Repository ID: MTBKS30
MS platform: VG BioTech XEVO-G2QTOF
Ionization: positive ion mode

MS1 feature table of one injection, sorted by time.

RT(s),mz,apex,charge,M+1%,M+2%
5,159.968,2.0e2,-,-,-
6,128.971,1.4e2,-,-,-
6,184.983,1.2e2,-,-,-
7,182.961,1.6e2,-,-,-
8,107.950,1.7e2,-,-,-
9,118.946,1.8e2,-,-,-
9,184.983,2.0e2,-,-,-
9,139.962,1.8e2,-,-,-
9,96.962,1.6e2,-,-,-
10,159.964,2.0e2,-,-,-
10,159.972,1.6e2,-,-,-
10,258.889,1.2e2,-,-,-
10,118.943,2.4e2,-,-,-
12,107.950,1.5e2,-,-,-
12,182.963,1.6e2,-,-,-
12,97.971,1.4e2,-,-,-
12,154.967,1.3e2,-,-,-
13,184.961,1.2e2,-,-,-
13,96.960,1.8e2,-,-,-
13,145.931,2.0e2,-,-,-
14,184.984,2.4e2,-,-,-
14,142.962,1.9e2,-,-,-
15,159.972,1.7e2,-,-,-
15,163.943,1.9e2,-,-,-
15,139.966,1.2e2,-,-,-
15,113.964,2.8e2,-,-,-
15,143.956,1.7e2,-,-,-
17,159.965,4.0e2,-,-,-
17,182.985,3.5e2,-,-,-
18,158.000,1.4e2,-,-,-
18,139.963,1.7e2,-,-,-
19,142.961,1.4e2,-,-,-
19,223.068,1.1e2,-,-,-
19,147.935,1.1e2,-,-,-
21,156.965,2.3e2,-,-,-
21,113.966,2.5e2,-,-,-
22,145.930,2.5e2,-,-,-
22,117.934,1.9e2,-,-,-
23,159.967,2.7e2,-,-,-
23,153.126,1.2e2,-,-,-
23,145.952,1.1e2,-,-,-
23,161.968,1.1e2,-,-,-
24,182.985,3.0e2,-,-,-
24,139.960,1.1e2,-,-,-
24,142.965,1.3e2,-,-,-
25,163.939,2.8e2,-,-,-
26,113.963,3.1e2,-,-,-
27,107.949,1.8e2,-,-,-
27,153.125,1.3e2,-,-,-
27,161.966,1.4e2,-,-,-
28,171.993,1.2e2,-,-,-
30,143.963,1.7e2,-,-,-
30,107.950,1.4e2,-,-,-
30,159.965,3.4e2,-,-,-
30,182.961,1.5e2,-,-,-
30,142.961,1.4e2,-,-,-
30,139.963,1.3e2,-,-,-
31,117.935,2.3e2,-,-,-
31,156.969,1.9e2,-,-,-
31,223.068,1.2e2,-,-,-
32,153.128,1.1e2,-,-,-
32,156.964,1.8e2,-,-,-
32,145.952,1.2e2,-,-,-
32,161.967,1.4e2,-,-,-
32,142.957,1.4e2,-,-,-
33,143.958,3.1e2,-,-,-
34,97.968,2.2e2,-,-,-
34,182.961,1.6e2,-,-,-
34,96.960,1.5e2,-,-,-
34,163.942,2.1e2,-,-,-
34,171.992,1.5e2,-,-,-
34,147.930,1.2e2,-,-,-
35,131.932,1.1e2,-,-,-
35,107.950,1.4e2,-,-,-
36,156.968,1.3e2,-,-,-
36,184.985,2.1e2,-,-,-
37,154.964,1.3e2,-,-,-
37,145.936,1.2e2,-,-,-
38,128.954,1.9e2,-,-,-
38,145.952,1.5e2,-,-,-
39,143.959,2.6e2,-,-,-
40,135.945,3.9e2,-,-,-
40,159.970,1.7e2,-,-,-
41,118.944,1.7e2,-,-,-
41,139.961,1.2e2,-,-,-
41,97.969,2.3e2,-,-,-
41,145.927,1.2e2,-,-,-
42,158.008,1.3e2,-,-,-
44,106.005,3.2e2,-,-,-
45,74.031,4.4e2,-,-,-
45,100.024,3.6e2,-,-,-
45,70.980,2.4e2,-,-,-
46,146.164,4.3e2,-,-,-
49,189.158,1.3e2,-,-,-
53,134.082,3.7e2,-,-,-
55,233.981,3.0e2,-,-,-
56,175.060,3.3e2,-,-,-
56,414.046,3.2e2,-,-,-
56,161.090,2.1e2,-,-,-
56,133.050,1.7e2,-,-,-
56,513.128,1.5e2,-,-,-
57,337.093,4.3e2,-,-,-
57,363.067,4.2e2,-,-,-
57,95.013,3.8e2,-,-,-
57,783.222,3.6e2,-,-,-
57,173.024,3.6e2,-,-,-
57,307.079,3.2e2,-,-,-
57,117.054,3.0e2,-,-,-
57,70.065,2.9e2,-,-,-
57,271.078,2.7e2,-,-,-
57,333.081,2.4e2,-,-,-
57,87.045,2.2e2,-,-,-
57,199.063,1.9e2,-,-,-
57,134.028,1.8e2,-,-,-
57,121.029,1.7e2,-,-,-
57,191.049,1.7e2,-,-,-
57,182.081,1.7e2,-,-,-
57,332.137,1.5e2,-,-,-
58,354.111,3.9e2,-,-,-
58,128.070,3.8e2,-,-,-
58,198.149,3.8e2,-,-,-
58,836.132,1.9e2,-,-,-
59,72.080,4.2e2,-,-,-
59,215.137,2.8e2,-,-,-
59,664.124,2.6e2,-,-,-
59,130.085,2.4e2,-,-,-
59,368.003,1.7e2,-,-,-
59,166.085,1.6e2,-,-,-
59,162.019,1.6e2,-,-,-
59,113.023,1.6e2,-,-,-
59,247.043,1.3e2,-,-,-
60,463.059,3.5e2,-,-,-
60,190.105,1.8e2,-,-,-
60,429.930,1.7e2,-,-,-
60,370.079,1.6e2,-,-,-
61,332.557,1.4e2,-,-,-
61,486.028,1.1e2,-,-,-
63,306.008,2.7e2,-,-,-
63,71.013,1.1e2,-,-,-
64,530.051,1.8e2,-,-,-
64,494.011,1.7e2,-,-,-
64,161.045,3.4e2,-,-,-
64,324.013,2.8e2,-,-,-
64,172.062,2.7e2,-,-,-
64,305.027,2.4e2,-,-,-
64,231.967,2.1e2,-,-,-
64,291.021,1.9e2,-,-,-
65,131.035,2.3e2,-,-,-
65,369.014,1.1e2,-,-,-
65,113.963,2.7e2,-,-,-
65,128.948,2.5e2,-,-,-
66,286.915,3.1e2,-,-,-
66,333.961,2.8e2,-,-,-
66,284.138,1.9e2,-,-,-
66,150.078,1.7e2,-,-,-
66,73.028,1.2e2,-,-,-
66,89.023,4.2e2,-,-,-
66,286.922,1.7e2,-,-,-
66,367.996,1.6e2,-,-,-
66,388.984,1.3e2,-,-,-
66,310.087,1.3e2,-,-,-
66,396.032,3.4e2,-,-,-
66,177.034,2.4e2,-,-,-
66,251.069,1.2e2,-,-,-
67,177.957,1.7e2,-,-,-
67,128.952,1.6e2,-,-,-
67,495.004,1.4e2,-,-,-
67,368.009,1.1e2,-,-,-
68,141.020,2.5e2,-,-,-
68,324.978,1.2e2,-,-,-
68,321.953,2.5e2,-,-,-
68,344.093,2.4e2,-,-,-
68,229.983,1.1e2,-,-,-
68,95.015,2.2e2,-,-,-
68,72.083,1.6e2,-,-,-
69,265.015,2.4e2,-,-,-
69,198.152,1.9e2,-,-,-
69,285.902,1.9e2,-,-,-
69,305.019,1.6e2,-,-,-
69,109.030,1.3e2,-,-,-
69,309.100,2.7e2,-,-,-
69,396.027,1.4e2,-,-,-
69,286.911,1.3e2,-,-,-
69,177.038,4.4e2,-,-,-
69,405.012,1.6e2,-,-,-
69,233.944,1.3e2,-,-,-
69,198.149,1.5e2,-,-,-
70,172.098,3.6e2,-,-,-
70,177.041,3.3e2,-,-,-
70,131.033,3.1e2,-,-,-
70,161.045,2.9e2,-,-,-
70,188.092,2.3e2,-,-,-
70,128.102,1.2e2,-,-,-
70,189.041,4.4e2,-,-,-
70,141.017,4.2e2,-,-,-
70,175.023,3.7e2,-,-,-
70,142.125,1.6e2,-,-,-
70,251.073,1.1e2,-,-,-
70,179.040,1.1e2,-,-,-
71,72.080,2.6e2,-,-,-
71,138.055,1.2e2,-,-,-
72,189.034,3.1e2,-,-,-
72,256.086,2.9e2,-,-,-
72,145.045,1.3e2,-,-,-
72,130.966,3.0e2,-,-,-
72,356.155,1.6e2,-,-,-
72,203.957,1.3e2,-,-,-
73,128.951,3.4e2,-,-,-
73,101.019,1.7e2,-,-,-
73,150.061,1.6e2,-,-,-
73,349.953,1.1e2,-,-,-
73,277.041,1.8e2,-,-,-
73,132.142,1.6e2,-,-,-
73,171.031,1.5e2,-,-,-
73,275.986,1.4e2,-,-,-
74,158.960,4.3e2,-,-,-
74,148.059,3.0e2,-,-,-
74,128.072,2.3e2,-,-,-
74,130.087,1.7e2,-,-,-
74,335.985,1.7e2,-,-,-
74,393.992,3.3e2,-,-,-
74,146.119,1.9e2,-,-,-
74,127.043,1.3e2,-,-,-
75,186.108,3.4e2,-,-,-
75,391.971,2.2e2,-,-,-
75,343.907,1.4e2,-,-,-
75,160.099,1.2e2,-,-,-
75,379.964,1.1e2,-,-,-
75,175.027,3.7e2,-,-,-
75,193.036,2.0e2,-,-,-
75,291.946,1.9e2,-,-,-
76,407.026,1.9e2,-,-,-
76,303.986,1.2e2,-,-,-
77,160.061,4.2e2,-,-,-
77,245.944,1.7e2,-,-,-
77,187.939,1.4e2,-,-,-
77,160.095,2.3e2,-,-,-
77,382.020,1.7e2,-,-,-
78,381.084,3.1e2,-,-,-
78,215.016,1.3e2,-,-,-
78,291.951,4.0e2,1,27,-
78,394.985,2.6e2,-,-,-
78,307.103,2.3e2,-,-,-
78,337.082,1.7e2,-,-,-
78,70.065,1.4e2,-,-,-
78,148.029,1.3e2,-,-,-
79,130.020,4.0e2,-,-,-
79,335.070,3.8e2,-,-,-
79,230.999,2.8e2,-,-,-
81,233.057,2.9e2,-,-,-
81,112.011,1.1e2,-,-,-
81,109.029,1.1e2,-,-,-
82,133.032,2.8e2,-,-,-
82,85.029,1.8e2,-,-,-
82,335.080,2.7e2,-,-,-
82,172.977,1.2e2,-,-,-
82,180.051,1.1e2,-,-,-
83,394.995,1.7e2,-,-,-
83,172.012,1.8e2,-,-,-
83,440.051,1.4e2,-,-,-
83,131.036,1.2e2,-,-,-
84,145.048,1.5e2,-,-,-
84,99.044,1.2e2,-,-,-
85,160.100,1.3e2,-,-,-
85,172.096,3.8e2,-,-,-
85,154.086,2.0e2,-,-,-
85,299.933,1.4e2,-,-,-
85,451.994,1.2e2,-,-,-
86,391.983,1.5e2,-,-,-
87,343.919,1.2e2,-,-,-
87,137.062,2.1e2,-,-,-
87,148.055,1.5e2,-,-,-
87,116.070,1.4e2,-,-,-
87,435.988,1.3e2,-,-,-
87,120.064,1.2e2,-,-,-
89,144.102,4.3e2,-,-,-
89,143.037,1.2e2,-,-,-
90,381.079,3.6e2,-,-,-
90,164.074,2.5e2,-,-,-
90,407.022,1.7e2,-,-,-
90,287.979,1.5e2,-,-,-
91,212.007,3.4e2,-,-,-
91,407.031,2.8e2,-,-,-
91,193.033,2.5e2,-,-,-
91,215.020,1.5e2,-,-,-
91,172.056,1.4e2,-,-,-
91,246.952,1.2e2,-,-,-
91,206.011,1.2e2,-,-,-
92,215.014,1.7e2,-,-,-
92,409.030,1.3e2,-,-,-
92,277.065,1.3e2,-,-,-
92,193.037,1.5e2,-,-,-
92,120.067,1.4e2,-,-,-
93,287.980,2.0e2,-,-,-
93,364.119,1.3e2,-,-,-
93,229.156,1.3e2,-,-,-
94,277.031,2.4e2,-,-,-
94,524.052,1.1e2,-,-,-
94,160.108,3.5e2,-,-,-
94,291.949,2.4e2,-,-,-
94,189.042,2.1e2,-,-,-
94,127.039,2.0e2,-,-,-
94,162.077,1.7e2,-,-,-
95,174.080,2.2e2,-,-,-
95,332.566,1.7e2,-,-,-
95,165.056,1.6e2,-,-,-
95,188.093,3.0e2,-,-,-
95,201.954,2.8e2,-,-,-
96,174.075,2.5e2,-,-,-
97,242.066,2.1e2,-,-,-
97,99.081,1.2e2,-,-,-
97,115.036,1.1e2,-,-,-
97,202.951,3.8e2,-,-,-
97,98.984,1.6e2,-,-,-
97,291.960,1.4e2,-,-,-
98,175.026,1.8e2,-,-,-
98,182.961,1.5e2,-,-,-
98,142.085,1.3e2,-,-,-
98,114.054,3.0e2,-,-,-
98,143.963,1.2e2,-,-,-
98,153.039,3.6e2,-,-,-
98,111.006,2.2e2,-,-,-
98,198.144,1.3e2,-,-,-
98,114.973,1.2e2,-,-,-
98,184.986,1.1e2,-,-,-
99,148.060,2.8e2,-,-,-
99,143.957,1.6e2,-,-,-
99,174.080,1.5e2,-,-,-
99,130.019,1.4e2,-,-,-
99,188.090,1.7e2,-,-,-
99,145.047,1.4e2,-,-,-
99,344.092,3.2e2,-,-,-
99,113.963,1.7e2,-,-,-
99,143.034,1.4e2,-,-,-
99,123.053,1.3e2,-,-,-
99,186.959,1.7e2,-,-,-
99,172.061,2.6e2,-,-,-
99,291.951,1.6e2,-,-,-
99,229.155,1.6e2,-,-,-
99,159.967,1.4e2,-,-,-
99,174.073,1.4e2,-,-,-
100,135.944,1.5e2,-,-,-
100,332.130,1.7e2,-,-,-
100,183.083,1.3e2,-,-,-
100,144.102,1.3e2,-,-,-
100,147.027,2.9e2,-,-,-
100,128.950,4.3e2,-,-,-
100,241.154,2.1e2,-,-,-
100,263.957,1.5e2,-,-,-
101,284.130,1.1e2,-,-,-
101,136.075,2.7e2,-,-,-
101,198.145,1.6e2,-,-,-
101,175.024,1.5e2,-,-,-
101,143.954,1.4e2,-,-,-
101,147.932,1.2e2,-,-,-
101,344.090,1.8e2,-,-,-
101,277.029,1.5e2,-,-,-
101,171.029,1.2e2,-,-,-
101,169.977,1.3e2,-,-,-
102,183.084,1.6e2,-,-,-
102,263.962,1.1e2,-,-,-
102,111.009,1.7e2,-,-,-
102,186.115,1.5e2,-,-,-
102,166.058,1.4e2,-,-,-
103,128.951,3.2e2,-,-,-
103,148.066,1.3e2,-,-,-
103,143.959,1.6e2,-,-,-
103,85.029,1.4e2,-,-,-
103,115.038,1.3e2,-,-,-
103,172.066,1.1e2,-,-,-
103,332.138,4.1e2,-,-,-
103,183.087,2.1e2,-,-,-
104,148.060,2.5e2,-,-,-
104,242.069,2.2e2,-,-,-
104,277.033,1.6e2,-,-,-
104,292.026,1.4e2,-,-,-
104,381.073,2.1e2,-,-,-
104,166.084,1.9e2,-,-,-
104,145.049,2.1e2,-,-,-
104,217.950,1.2e2,-,-,-
104,172.062,1.2e2,-,-,-
105,277.071,2.7e2,-,-,-
105,186.957,2.0e2,-,-,-
105,407.998,1.5e2,-,-,-
105,98.982,1.1e2,-,-,-
105,147.046,3.8e2,-,-,-
105,308.098,2.9e2,-,-,-
105,129.015,2.5e2,-,-,-
105,147.032,1.9e2,-,-,-
106,166.072,3.3e2,-,-,-
106,147.043,3.1e2,-,-,-
106,182.986,1.5e2,-,-,-
106,381.086,1.5e2,-,-,-
106,308.082,1.4e2,-,-,-
106,123.042,1.8e2,-,-,-
108,242.135,4.0e2,-,-,-
108,130.087,1.4e2,-,-,-
108,181.052,1.4e2,-,-,-
108,203.079,1.4e2,-,-,-
108,241.123,1.3e2,-,-,-
